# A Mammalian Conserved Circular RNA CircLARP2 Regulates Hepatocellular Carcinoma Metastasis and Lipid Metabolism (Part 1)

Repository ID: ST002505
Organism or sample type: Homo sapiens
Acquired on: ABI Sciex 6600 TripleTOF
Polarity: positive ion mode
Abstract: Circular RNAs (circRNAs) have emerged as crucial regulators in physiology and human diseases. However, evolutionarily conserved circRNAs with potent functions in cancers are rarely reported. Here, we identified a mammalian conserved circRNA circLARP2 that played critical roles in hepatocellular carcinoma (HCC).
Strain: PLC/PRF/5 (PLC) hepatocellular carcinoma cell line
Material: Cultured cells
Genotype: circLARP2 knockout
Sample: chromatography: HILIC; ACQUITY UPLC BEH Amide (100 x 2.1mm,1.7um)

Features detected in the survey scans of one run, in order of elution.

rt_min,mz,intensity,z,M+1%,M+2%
8.92,326.009,3.2e3,-,-,-
8.93,781.073,4.2e3,-,-,-
8.93,656.349,3.1e3,1,41,-
8.93,303.187,2.7e3,-,-,-
8.93,205.085,2.9e3,-,-,-
8.93,716.225,2.4e3,-,-,-
8.93,242.639,2.3e3,-,-,-
8.94,670.361,3.5e3,-,-,-
8.95,660.744,3.3e3,-,-,-
8.95,206.157,2.7e3,-,-,-
8.95,428.105,2.6e3,-,-,-
8.95,130.087,6.6e3,-,-,-
8.95,298.095,5.0e3,-,-,-
8.95,223.072,3.9e3,-,-,-
8.95,116.070,3.2e3,-,-,-
8.95,136.062,2.4e3,-,-,-
8.96,438.233,4.4e3,3,42,-
8.96,343.145,1.9e4,-,-,-
8.96,686.279,5.2e3,-,-,-
8.97,780.696,4.1e3,-,-,-
8.97,149.024,3.4e3,-,-,-
8.97,264.046,2.9e3,-,-,-
8.97,170.056,2.3e3,-,-,-
8.98,344.142,2.9e3,-,-,-
8.98,279.159,2.1e3,-,-,-
8.98,189.180,2.1e3,-,-,-
8.98,123.054,2.7e3,-,-,-
8.98,858.973,2.7e3,-,-,-
8.98,355.152,7.4e3,-,-,-
8.98,401.141,4.6e3,1,33,-
8.98,223.076,3.4e3,-,-,-
8.98,782.970,2.2e3,-,-,-
8.99,298.093,6.2e3,1,22,-
8.99,298.186,5.9e3,-,-,-
8.99,249.052,3.9e3,-,-,-
8.99,303.185,2.0e3,-,-,-
8.99,389.117,5.1e3,-,-,-
8.99,428.031,2.3e3,-,-,-
8.99,206.053,2.0e4,-,-,-
8.99,389.120,5.5e3,-,-,-
8.99,656.343,4.5e3,2,57,-
8.99,124.084,4.5e3,-,-,-
8.99,780.878,2.6e3,-,-,-
8.99,158.091,2.4e3,-,-,-
9.00,110.070,1.9e4,-,-,-
9.00,400.144,1.3e4,-,-,-
9.00,437.901,5.9e3,3,79,-
9.00,670.365,2.9e3,-,-,-
9.00,222.025,2.8e3,-,-,-
9.00,656.353,4.0e3,-,-,-
9.00,656.845,2.9e3,-,-,-
9.00,329.142,2.3e3,-,-,-
9.00,242.645,2.1e3,-,-,-
9.01,218.185,5.3e3,-,-,-
9.01,258.112,2.9e3,-,-,-
9.01,149.022,3.6e3,-,-,-
9.01,303.181,2.4e3,1,35,-
9.01,858.764,2.0e3,-,-,-
9.02,263.054,5.3e3,-,-,-
9.02,171.148,3.3e3,-,-,-
9.02,74.096,4.1e3,-,-,-
9.02,369.145,2.7e3,-,-,-
9.03,343.644,6.5e3,-,-,-
9.03,183.509,4.3e3,1,15,-
9.03,158.090,3.1e3,-,-,-
9.03,296.115,2.4e3,-,-,-
9.04,186.077,8.0e3,-,-,-
9.04,218.187,5.9e3,-,-,-
9.04,242.641,2.4e3,-,-,-
9.04,205.082,2.1e3,-,-,-
9.04,206.056,1.7e4,-,-,-
9.04,343.143,1.7e4,-,-,-
9.04,298.097,5.4e3,-,-,-
9.04,447.580,4.7e3,-,-,-
9.04,656.848,2.8e3,-,-,-
9.04,438.233,4.6e3,-,-,-
9.04,98.982,4.1e3,-,-,-
9.04,348.068,2.6e3,-,-,-
9.05,222.026,2.5e3,-,-,-
9.05,503.310,2.0e3,-,-,-
9.05,438.239,3.7e3,-,-,-
9.05,359.185,7.9e3,-,-,-
9.05,263.052,5.4e3,-,-,-
9.05,656.344,4.4e3,-,-,-
9.06,170.092,9.4e3,1,12,-
9.06,232.168,8.3e3,-,-,-
9.06,326.011,2.9e3,-,-,-
9.07,157.060,4.5e3,-,-,-
9.07,157.079,2.8e3,-,-,-
9.07,158.093,2.4e3,-,-,-
9.08,343.646,5.4e3,-,-,-
9.09,685.277,1.3e4,-,-,-
9.09,309.164,2.6e3,-,-,-
9.09,183.506,4.4e3,-,-,-
9.09,249.052,3.2e3,-,-,-
9.09,279.160,2.1e3,-,-,-
9.10,298.093,5.6e3,-,-,-
9.10,205.153,5.3e3,-,-,-
9.11,166.063,2.8e3,-,-,-
9.11,189.178,2.2e3,-,-,-
